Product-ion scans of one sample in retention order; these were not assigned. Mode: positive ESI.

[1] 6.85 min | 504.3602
[504.3593 100.00],[347.1770 88.53],[235.0515 50.73],[291.1140 45.26],[459.3011 40.67],[403.2392 32.67],[57.0705 16.60],[322.8658 10.71],[454.4890 6.32],[340.0431 6.09],[292.1161 5.43],[162.0241 5.43],[247.7645 5.39],[266.1535 5.16],[133.8260 5.14],[88.9803 4.82]

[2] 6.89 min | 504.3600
[504.3600 100.00],[347.1773 80.13],[235.0509 60.55],[291.1137 55.08],[459.3026 37.30],[403.2403 30.27],[57.0705 14.03],[322.8664 6.83],[348.1773 5.50],[285.9883 5.14],[489.2817 5.06],[301.2599 5.05],[394.8032 5.00],[181.1317 4.90],[208.9393 4.76],[324.0351 4.68],[393.0334 4.55],[67.9448 3.93]

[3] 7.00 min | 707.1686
[707.1696 100.00],[222.9664 7.65],[373.7522 7.15],[525.4130 6.95]

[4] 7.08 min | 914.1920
[914.1943 100.00],[91.0578 19.42],[73.0474 6.83],[373.1004 6.74],[394.0379 6.32],[533.2050 6.08],[287.0070 6.02],[217.0520 5.93],[357.0673 5.88],[302.0625 5.44],[379.2907 4.91],[242.8387 4.88],[195.9085 4.84]

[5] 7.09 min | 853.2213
[853.2292 100.00],[91.0577 24.29],[73.0474 10.28],[546.2619 8.09],[373.1048 6.75],[287.0075 6.54],[301.0596 6.39],[152.0503 5.91],[105.9014 5.74],[102.1255 5.47],[159.9416 5.25]

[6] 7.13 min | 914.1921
[914.1956 100.00],[91.0578 22.61],[73.0476 9.33],[357.0678 6.73],[285.0067 4.86],[287.0068 4.83],[875.0767 4.34],[92.0574 4.14],[93.0548 3.52],[144.0058 3.45]

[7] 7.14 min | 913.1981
[913.1921 100.00],[91.0576 39.28],[73.0473 15.03],[300.0625 11.83],[299.0622 10.52],[301.0598 9.24],[356.0717 8.32],[373.0985 8.16],[285.0097 7.45],[286.0091 7.37],[287.0065 6.62],[357.0648 6.55],[374.1001 6.32],[372.1016 6.17],[371.1005 5.61],[92.0569 5.44],[225.0427 5.40],[358.0685 5.34]

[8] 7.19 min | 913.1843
[913.1920 100.00],[91.0576 38.57],[73.0474 18.13],[299.0604 13.29],[361.0262 10.49],[301.0602 9.50],[300.0631 9.42],[285.0081 9.34],[302.0608 8.57],[286.0102 7.76],[287.0061 7.65],[373.0971 7.01],[167.0545 7.00],[93.0541 6.27],[225.0423 6.19],[151.0814 5.93],[179.0949 5.25],[356.0688 5.22]

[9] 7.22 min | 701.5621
[184.0738 100.00],[86.0971 17.80],[124.9999 12.08],[701.5557 11.05],[60.0816 4.97]

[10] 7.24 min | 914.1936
[914.1978 100.00],[91.0579 15.38],[73.0476 8.44],[778.9956 5.76],[326.8812 5.60],[478.7322 5.33],[657.8591 5.03],[357.0714 4.97],[809.3739 4.88],[526.7542 4.49],[178.1038 4.28],[480.6882 4.19]

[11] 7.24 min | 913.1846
[913.1974 100.00],[91.0580 28.74],[73.0476 14.73],[287.0088 13.21],[301.0609 13.06],[299.0624 10.98],[373.0995 10.30],[356.0706 10.21],[357.0684 10.16],[93.0546 8.89],[300.0632 8.04],[372.1014 6.60],[374.1005 6.45],[285.0121 5.91],[288.0111 5.91],[361.0298 5.65],[355.0711 5.39],[167.0570 5.21]

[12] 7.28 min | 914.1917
[914.1981 100.00],[91.0581 19.29],[301.0597 8.99],[373.1005 7.40],[449.1154 5.90],[781.0540 5.73],[515.5563 5.62],[73.0477 5.43],[207.8451 4.54],[87.1226 3.86]

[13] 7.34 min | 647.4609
[647.4602 100.00],[147.1173 21.83],[57.0708 19.31],[235.0523 16.76],[291.1144 13.98],[347.1776 11.24],[441.2934 9.97],[385.2321 4.37],[91.0549 4.13],[591.3884 2.95],[340.9614 2.67],[516.0759 2.51],[251.9562 2.31],[175.8039 2.11],[65.9951 2.02]

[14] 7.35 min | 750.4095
[709.3823 100.00],[87.0923 98.73],[710.3829 15.71],[693.3504 14.56],[750.4052 6.04],[88.0956 5.09],[471.1512 4.76],[88.0877 4.67],[487.1819 4.15],[333.0698 3.50],[447.1525 3.09]

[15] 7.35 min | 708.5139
[495.2668 100.00],[663.4554 91.75],[439.2044 61.82],[551.3297 57.47],[383.1415 53.96],[607.3929 35.72],[327.0788 29.71],[708.5113 25.98],[57.0708 18.16],[664.4559 14.31],[496.2686 8.09],[552.3339 7.51],[608.3942 7.17],[440.2036 5.86],[384.1440 4.66],[251.0467 4.64]

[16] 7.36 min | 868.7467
[71.0863 100.00],[85.1018 72.80],[868.7495 54.49],[369.3728 31.30],[311.3322 22.30],[97.1016 15.80],[117.0914 14.18],[99.1175 11.55],[83.0860 9.50],[253.2901 7.14],[175.1332 6.75],[113.1326 6.23],[206.1404 6.16],[69.0708 5.48],[851.7142 4.99],[438.0369 4.76],[239.0272 4.43],[390.4739 4.37]

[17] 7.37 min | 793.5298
[85.0767 100.00],[131.0819 23.65],[709.3824 18.16],[165.0088 11.63],[711.3812 10.41],[710.3840 3.71],[128.1186 3.08],[693.3455 3.08]

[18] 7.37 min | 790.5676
[128.1185 100.00],[85.0767 56.59],[70.0659 22.85],[59.0613 14.33],[111.0921 13.29],[709.3833 11.97],[126.1030 9.00],[128.0821 8.58]

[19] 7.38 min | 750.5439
[709.3824 100.00],[87.0923 91.36],[710.3854 23.94],[693.3505 13.77],[88.0954 7.35],[471.1513 4.14],[331.1457 3.99],[88.0876 3.95],[694.3557 3.85],[70.0661 3.50],[487.1844 3.15],[333.0677 3.12]

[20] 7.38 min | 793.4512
[85.0767 100.00],[131.0819 24.94],[793.4515 16.71],[709.3826 16.66],[165.0089 10.74],[711.3821 8.38],[710.3856 3.99]

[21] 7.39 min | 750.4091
[87.0923 100.00],[709.3825 99.32],[710.3862 17.20],[693.3498 12.78],[88.0957 5.74],[750.4081 4.59],[70.0659 3.55],[331.1482 3.42],[471.1522 3.41],[487.1820 3.16]

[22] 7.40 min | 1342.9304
[663.4554 100.00],[495.2670 83.25],[439.2043 61.13],[551.3296 54.74],[383.1415 42.87],[607.3920 30.32],[327.0789 19.53],[664.4603 14.48],[496.2693 6.81],[608.3939 5.93],[440.2065 4.61],[552.3334 4.57],[384.1451 3.03]

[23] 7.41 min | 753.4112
[712.3849 100.00],[711.3832 36.57],[696.3541 13.48],[71.0862 7.84],[713.3852 6.70],[87.0923 5.90],[57.0707 5.48],[59.0500 4.79],[695.3483 4.78],[85.1018 4.58],[753.4224 3.67],[117.0911 3.36],[685.4342 3.27]

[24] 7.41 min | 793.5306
[85.0767 100.00],[131.0819 27.17],[709.3817 12.62],[165.0088 10.05],[711.3823 7.79],[710.3851 3.79]

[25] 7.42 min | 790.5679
[128.1185 100.00],[85.0767 57.52],[70.0660 22.62],[111.0921 12.19],[59.0613 12.18],[126.1030 10.32],[128.0821 8.20],[709.3837 8.02]

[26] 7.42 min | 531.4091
[105.0009 100.00],[73.0292 26.61],[57.0708 25.51],[71.0863 24.67],[531.4077 24.02],[85.1018 16.08],[345.2100 13.66],[97.1020 8.69],[123.0113 8.01],[77.0062 6.49],[273.1897 6.14],[291.1993 5.74],[69.0706 5.57],[111.1171 5.53],[55.0188 4.41],[83.0860 3.83],[58.9958 3.64],[284.2674 3.10]

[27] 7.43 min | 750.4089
[87.0923 100.00],[709.3821 68.21],[710.3857 11.14],[693.3496 8.89],[88.0956 5.94],[88.0876 3.85],[70.0660 3.70]

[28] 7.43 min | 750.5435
[87.0923 100.00],[709.3821 87.74],[710.3854 24.00],[693.3502 11.67],[88.0954 6.81],[88.0875 5.67],[694.3597 3.19]

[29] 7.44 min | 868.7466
[71.0864 100.00],[85.1019 62.01],[868.7448 49.34],[369.3743 23.38],[311.3320 16.19],[117.0914 14.29],[206.1404 12.82],[83.0861 9.14],[99.1172 7.55],[706.2991 5.34],[103.0337 5.04],[683.2971 4.74],[113.1329 4.44],[169.1953 4.36],[72.9392 4.05],[97.1024 4.01],[104.1389 3.93],[167.9217 3.71]

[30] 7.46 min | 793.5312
[85.0767 100.00],[131.0818 22.09],[709.3822 12.83],[165.0088 9.04],[711.3807 6.38],[128.1188 4.43],[123.9823 3.85]

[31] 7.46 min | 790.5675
[128.1185 100.00],[85.0767 67.72],[70.0660 23.80],[59.0612 13.59],[111.0921 11.65],[126.1028 9.86],[128.0823 8.51],[709.3846 7.55],[127.0984 3.35]

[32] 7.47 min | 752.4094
[711.3812 100.00],[87.0923 31.01],[57.0708 18.37],[71.0863 17.94],[712.3846 14.36],[59.0500 13.16],[695.3500 12.84],[85.1018 12.08],[710.3849 8.67],[369.3755 6.01],[752.4034 4.83],[735.6246 4.09],[311.3331 3.78],[88.0955 3.56],[608.0576 3.47],[268.8177 3.20]

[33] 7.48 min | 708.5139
[663.4553 100.00],[495.2671 93.95],[439.2042 54.15],[551.3301 51.37],[383.1413 51.32],[607.3929 32.15],[327.0788 29.98],[708.5129 26.83],[57.0708 16.04],[664.4595 15.21],[496.2711 8.44],[552.3322 7.14],[440.2077 5.69],[608.3950 5.56],[384.1433 3.35]

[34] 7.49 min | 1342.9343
[663.4553 100.00],[495.2677 92.04],[664.4590 78.61],[551.3295 65.19],[439.2044 56.59],[496.2695 55.27],[383.1413 50.98],[552.3324 39.53],[607.3940 36.30],[327.0789 27.03],[608.3969 23.07],[440.2059 21.92],[384.1460 12.49],[328.0822 7.30],[553.3267 5.40],[1151.1439 5.00],[429.8228 4.84],[105.9082 4.53]

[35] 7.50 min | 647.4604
[647.4601 100.00],[57.0708 25.61],[147.1174 23.18],[291.1140 11.71],[235.0527 11.40],[347.1779 9.37],[441.2926 8.42],[57.0732 4.50],[249.0928 4.11],[122.9265 3.93],[153.8851 3.63],[83.8761 3.27]

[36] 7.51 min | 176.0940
[135.0794 100.00],[134.0716 48.24],[176.0933 29.03],[82.0532 26.71],[135.0671 21.47],[136.0748 19.63],[95.0609 17.66],[94.0531 16.16],[93.0452 8.15],[68.0503 7.62],[149.0828 7.33],[161.0824 6.53],[136.0869 5.59],[108.0687 5.34],[120.0559 4.43],[167.0072 4.27],[108.0561 3.91],[83.0611 3.68]

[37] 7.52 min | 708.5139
[495.2671 100.00],[663.4557 88.09],[439.2046 56.98],[383.1421 48.95],[551.3300 47.78],[708.5136 28.30],[327.0786 27.81],[607.3922 24.00],[57.0709 16.17],[664.4574 14.12],[496.2717 12.52],[552.3328 8.39],[440.2087 5.65],[608.3940 4.32],[147.1171 4.28],[251.0479 3.17]

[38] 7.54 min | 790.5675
[128.1185 100.00],[85.0767 49.17],[70.0660 20.51],[126.1029 12.56],[59.0612 11.83],[111.0919 10.99],[128.0821 8.36],[127.0977 4.84],[112.0877 3.25],[147.8685 3.10],[216.2402 3.05]

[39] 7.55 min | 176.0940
[135.0794 100.00],[134.0715 51.90],[176.0933 30.35],[82.0532 27.88],[94.0532 22.18],[135.0671 21.40],[136.0746 20.45],[95.0609 15.77],[93.0452 10.27],[68.0503 8.65],[149.0825 8.11],[161.0828 7.76],[108.0687 6.74],[108.0560 5.11],[136.0862 4.53],[120.0560 4.13],[97.0766 4.12],[167.0070 4.03]

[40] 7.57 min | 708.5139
[495.2669 100.00],[663.4556 89.11],[439.2041 59.18],[551.3306 53.32],[383.1415 49.44],[607.3923 30.08],[708.5148 26.90],[327.0790 24.88],[664.4604 15.58],[57.0709 14.22],[496.2690 12.44],[608.3998 4.26],[552.3351 4.11],[625.9861 3.36],[433.1116 3.29]

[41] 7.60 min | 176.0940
[135.0794 100.00],[134.0716 52.98],[176.0933 25.05],[82.0533 24.52],[94.0532 22.27],[135.0671 18.13],[95.0609 16.87],[136.0747 16.77],[93.0453 9.63],[68.0504 9.06],[108.0686 7.00],[149.0824 5.95],[161.0826 4.85],[167.0070 4.69],[136.0869 4.58],[108.0561 3.70],[83.0610 3.65],[109.0402 3.42]

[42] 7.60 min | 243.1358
[202.1092 100.00],[161.0828 83.98],[243.1361 60.21],[220.1194 35.82],[179.0935 13.89],[175.0983 9.80],[163.0980 7.94],[134.0716 7.57],[120.0560 7.41],[136.0872 6.65],[216.1247 6.32],[122.0715 6.12],[68.0503 5.95],[107.9674 5.59],[162.1038 5.39],[106.9510 5.24],[95.0607 4.90],[135.0664 4.80]

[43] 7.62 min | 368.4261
[368.4263 100.00],[344.9767 31.69],[60.0816 11.44],[345.9783 11.41],[101.0599 2.93],[90.9771 2.59],[57.0708 2.57],[58.0659 2.35],[74.0980 2.05],[122.0053 2.00],[222.0727 1.91],[219.8017 1.90]

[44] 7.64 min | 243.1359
[202.1092 100.00],[161.0825 85.35],[243.1364 62.94],[220.1200 31.25],[179.0938 13.62],[120.0561 9.80],[175.0984 9.55],[216.1253 9.39],[201.1148 9.32],[163.0981 6.59],[162.1030 6.27],[185.0814 6.03],[226.1090 4.90],[83.9801 4.70],[106.0404 4.29]

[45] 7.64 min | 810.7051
[69.0456 100.00],[57.0708 24.60],[71.0863 23.10],[85.1018 18.03],[59.0501 16.02],[71.0611 8.40],[810.6956 8.03],[369.3737 6.13],[311.3313 5.44],[95.0861 5.13],[83.0864 4.74],[70.0487 4.24],[253.2904 3.12],[228.1573 3.00]

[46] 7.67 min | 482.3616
[441.3381 100.00],[482.3602 48.05],[89.0603 32.89],[283.1758 22.49],[133.0867 16.04],[442.3368 10.63],[465.3764 3.93],[85.0762 3.53],[177.1138 3.39]

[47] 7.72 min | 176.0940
[135.0794 100.00],[134.0715 49.05],[94.0531 22.73],[176.0932 20.87],[82.0532 19.74],[136.0747 14.28],[135.0671 13.13],[95.0609 12.90],[93.0452 9.16],[68.0503 8.76],[108.0686 6.46],[161.0829 5.57],[149.0823 4.55],[136.0868 4.46],[120.0564 3.77],[109.0399 3.63],[153.0896 3.41],[83.0609 3.12]

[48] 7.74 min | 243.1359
[202.1092 100.00],[161.0826 98.19],[243.1364 46.61],[220.1196 31.52],[179.0932 14.61],[120.0559 7.18],[175.0979 7.05],[203.1178 6.49],[134.0717 6.08],[122.0711 5.43],[201.1145 5.39],[81.0457 4.74],[107.9673 4.72],[109.0762 4.07],[150.1047 3.65],[95.9073 3.59],[56.0505 3.25]

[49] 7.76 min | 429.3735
[165.0916 100.00],[429.3761 85.89],[163.1122 12.50],[177.0911 10.89],[57.0708 10.86],[71.0862 10.53],[164.0839 9.68],[205.1221 9.31],[81.0709 8.79],[95.0860 8.48],[137.0966 7.38],[149.0968 6.86],[109.1018 5.93],[351.0404 5.38],[76.0269 5.35],[83.0862 5.34],[349.0514 5.32],[411.4302 5.30]

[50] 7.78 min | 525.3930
[525.3918 100.00],[89.0603 10.59],[327.2025 8.84],[133.0862 7.71],[469.3736 3.85],[220.1208 3.75],[503.3175 3.59],[250.2509 3.43],[197.0939 3.38],[93.0624 3.14]

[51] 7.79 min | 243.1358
[202.1090 100.00],[161.0824 93.60],[243.1364 47.78],[220.1196 39.94],[179.0939 16.99],[175.0983 7.29],[163.0986 6.56],[162.0784 5.98],[122.0715 5.82],[107.9672 5.13],[56.0503 4.74],[90.9775 4.47]

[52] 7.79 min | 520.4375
[177.0551 100.00],[149.0602 22.83],[57.0708 21.19],[520.4372 16.36],[233.1179 15.37],[213.0763 13.98],[71.0864 9.13],[135.0444 8.78],[269.1387 8.15],[107.0495 7.64],[195.0660 7.46],[163.1123 5.73],[85.1020 5.49],[205.1231 4.54],[121.0652 3.17]

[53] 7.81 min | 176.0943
[135.0794 100.00],[134.0716 54.35],[82.0532 28.32],[94.0531 21.96],[176.0932 18.74],[95.0609 14.56],[136.0746 13.39],[135.0672 12.74],[93.0452 8.65],[68.0503 7.61],[108.0686 6.81],[161.0826 6.33],[149.0828 5.72],[120.0558 4.86],[136.0865 4.73],[109.0400 3.34],[108.0560 3.02]

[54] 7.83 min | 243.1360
[202.1090 100.00],[161.0826 90.53],[243.1364 53.52],[220.1198 37.08],[179.0932 16.81],[120.0562 9.69],[175.0970 7.99],[122.0716 7.28],[134.0713 7.02],[216.1242 6.25],[162.0906 6.14],[136.0872 5.79],[200.0939 5.77],[163.0986 5.27],[83.0609 5.17],[203.1160 4.90],[90.9770 4.79],[143.0601 4.19]

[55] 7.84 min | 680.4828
[495.2672 100.00],[663.4561 90.77],[439.2036 61.72],[383.1417 55.76],[551.3333 54.25],[327.0785 33.28],[607.3926 28.34],[57.0707 16.78],[496.2682 14.78],[440.2122 8.70],[384.1442 7.32],[380.1626 6.75],[255.9395 6.51],[381.3043 6.43],[201.1531 5.60]

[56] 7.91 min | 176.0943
[135.0794 100.00],[134.0716 45.36],[82.0532 23.23],[94.0531 19.42],[95.0608 13.76],[176.0932 13.01],[136.0747 8.28],[93.0453 6.83],[68.0503 5.98],[108.0684 5.64],[161.0826 3.89],[149.0824 3.77],[136.0865 3.09]

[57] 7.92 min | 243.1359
[202.1092 100.00],[161.0827 91.89],[220.1199 37.04],[243.1367 31.52],[179.0938 14.76],[134.0715 8.76],[120.0562 8.42],[90.9771 7.89],[136.0875 7.16],[220.1394 5.73],[117.0844 4.79],[175.0984 4.69],[107.0614 4.52],[216.1242 4.31],[98.0170 4.02],[177.0082 3.97],[80.9713 3.95],[89.8982 3.81]

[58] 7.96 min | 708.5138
[495.2672 100.00],[663.4554 96.48],[439.2044 68.51],[551.3295 54.88],[383.1416 52.15],[327.0785 37.92],[607.3925 32.15],[708.5128 26.49],[57.0708 18.51],[496.2699 13.56],[664.4584 13.04],[440.2074 6.32],[552.3328 6.15],[384.1444 4.64],[251.0464 3.81],[327.1143 3.23]

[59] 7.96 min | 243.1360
[202.1089 100.00],[161.0825 97.12],[220.1199 41.46],[243.1365 40.41],[179.0933 17.27],[134.0723 5.46],[120.0557 5.40],[81.0454 5.19],[163.0982 5.10],[216.1272 4.99],[175.0986 4.67],[194.9584 4.51],[64.9840 4.51],[136.0883 4.42]

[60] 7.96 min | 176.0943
[135.0794 100.00],[134.0716 57.13],[82.0532 31.13],[94.0531 25.73],[176.0933 19.13],[95.0609 15.76],[135.0671 14.28],[136.0748 12.08],[93.0453 9.81],[68.0503 9.14],[161.0827 8.78],[108.0687 8.70],[149.0826 6.45],[136.0870 5.90],[120.0560 5.71],[83.0610 4.07],[108.0561 3.93],[67.0424 3.92]

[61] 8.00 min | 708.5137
[495.2671 100.00],[663.4557 99.17],[439.2043 61.77],[551.3296 58.69],[383.1415 53.17],[607.3930 34.01],[327.0791 27.93],[708.5130 25.68],[57.0709 14.71],[664.4609 13.53],[496.2715 11.65],[552.3327 8.11],[440.2105 4.48],[608.3992 4.33],[384.1446 3.42]

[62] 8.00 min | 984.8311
[91.0580 100.00],[299.0620 50.83],[73.0476 48.02],[285.0096 42.31],[355.0712 32.59],[371.1016 30.79],[71.0864 29.08],[984.8298 23.67],[356.0714 22.02],[357.0691 20.91],[225.0434 20.51],[85.1018 19.57],[359.0296 19.54],[167.0559 19.01],[372.1025 18.37],[300.0625 17.57],[286.0104 17.49],[301.0606 16.83]

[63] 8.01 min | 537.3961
[537.3969 100.00],[264.2704 15.83],[244.1323 4.34],[315.9886 4.10],[278.1407 4.07],[287.0343 4.01],[226.9176 3.69],[200.9779 3.57],[276.2113 3.40],[198.9213 3.40],[215.0109 3.28]

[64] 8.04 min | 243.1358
[161.0826 100.00],[202.1091 95.75],[243.1370 41.60],[220.1196 37.92],[179.0930 15.66],[120.0559 12.30],[107.9667 6.27],[175.0983 5.63],[117.0071 4.24],[232.8673 4.13],[192.9652 3.90]

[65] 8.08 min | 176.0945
[135.0794 100.00],[134.0716 50.68],[82.0532 26.00],[94.0531 21.77],[95.0609 17.25],[176.0933 13.12],[136.0747 7.93],[93.0453 7.74],[108.0685 6.84],[68.0503 6.12],[161.0824 5.22],[120.0558 4.41],[149.0826 3.29],[83.0608 3.12],[109.0400 3.08],[94.0405 3.03]

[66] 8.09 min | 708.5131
[663.4548 100.00],[495.2666 99.41],[439.2042 63.28],[551.3287 58.06],[383.1413 46.75],[607.3954 30.15],[708.5103 26.78],[327.0789 26.51],[57.0706 17.15],[664.4584 14.26],[496.2701 11.83],[552.3283 8.78],[440.2024 6.07],[608.3907 5.40],[384.1421 4.53],[307.1112 3.73],[241.0182 3.53],[233.0739 3.07]

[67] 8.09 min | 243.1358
[161.0825 100.00],[202.1090 86.77],[243.1363 31.08],[220.1197 28.61],[179.0937 10.61],[120.0559 7.53],[134.0716 6.10],[110.0716 5.60],[160.0872 5.51],[175.0981 5.28],[122.0715 5.12],[201.1137 4.97],[163.0983 4.68],[68.0654 4.25],[200.0945 3.89],[112.1001 3.87]

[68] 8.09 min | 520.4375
[177.0550 100.00],[149.0601 28.56],[57.0708 23.90],[233.1183 14.54],[71.0863 13.70],[213.0762 12.19],[520.4359 12.18],[163.1123 7.57],[195.0653 7.56],[135.0446 7.51],[269.1391 6.63],[107.0494 5.84],[205.1230 4.82],[85.1018 4.61],[121.0653 4.52],[351.4052 3.68],[77.9883 3.26],[265.0294 3.25]

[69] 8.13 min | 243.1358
[202.1093 100.00],[161.0826 82.57],[220.1202 30.62],[243.1368 30.57],[179.0932 13.79],[120.0558 7.08],[134.0715 5.93],[163.0985 5.28],[107.9675 4.94],[57.9506 3.15]

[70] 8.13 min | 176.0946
[135.0794 100.00],[134.0716 48.46],[82.0532 26.29],[94.0532 19.74],[95.0609 14.50],[176.0933 12.21],[136.0748 8.92],[108.0687 7.48],[68.0503 6.57],[93.0453 6.32],[161.0825 5.74],[120.0558 5.07],[136.0870 4.43],[83.0609 4.08],[149.0827 3.19]

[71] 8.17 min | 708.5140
[495.2669 100.00],[663.4554 96.19],[439.2044 62.89],[383.1418 59.86],[551.3294 54.79],[607.3926 32.93],[708.5153 26.64],[327.0775 25.90],[57.0708 16.41],[664.4577 13.70],[496.2704 12.09],[552.3339 8.40],[608.3977 5.77],[495.1942 5.04],[384.1440 4.55],[440.2065 4.43],[147.1163 4.31],[76.1070 3.84]

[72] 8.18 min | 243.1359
[202.1092 100.00],[161.0826 98.29],[243.1355 35.30],[220.1203 35.16],[179.0931 15.25],[120.0559 6.98],[107.9675 6.47],[162.0892 4.75],[149.9139 4.54],[68.0505 4.35],[56.9135 3.89],[52.8944 3.72],[56.0463 3.58],[50.9434 3.25],[50.9083 3.07]

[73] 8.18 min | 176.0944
[135.0794 100.00],[134.0716 46.19],[82.0532 25.37],[94.0531 21.25],[95.0608 14.05],[176.0933 10.63],[93.0453 7.06],[68.0503 6.91],[136.0746 6.34],[108.0686 5.92],[161.0827 5.92],[120.0560 4.04],[109.0402 3.65],[149.0825 3.31],[136.0863 3.08],[83.0609 3.07]

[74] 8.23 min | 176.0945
[135.0794 100.00],[134.0716 46.56],[82.0532 19.53],[94.0531 19.52],[95.0609 11.04],[68.0503 6.85],[93.0453 6.52],[108.0687 5.35],[136.0747 4.17],[161.0827 3.99],[120.0560 3.61]

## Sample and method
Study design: Extracts of sunitinib-resistant clear cell renal cell carcinoma cells (Caki-1-SR) were treated with single drugs or an optimized four-drug combination, and compared with untreated control cells. Lipid and drug metabolites were profiled by LC-HRMS/MS in positive mode to understand the mechanism of the combination.
Method: positive mode LC-MS, Q Exactive
Material: cancer cell extract
Run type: medium control
Study: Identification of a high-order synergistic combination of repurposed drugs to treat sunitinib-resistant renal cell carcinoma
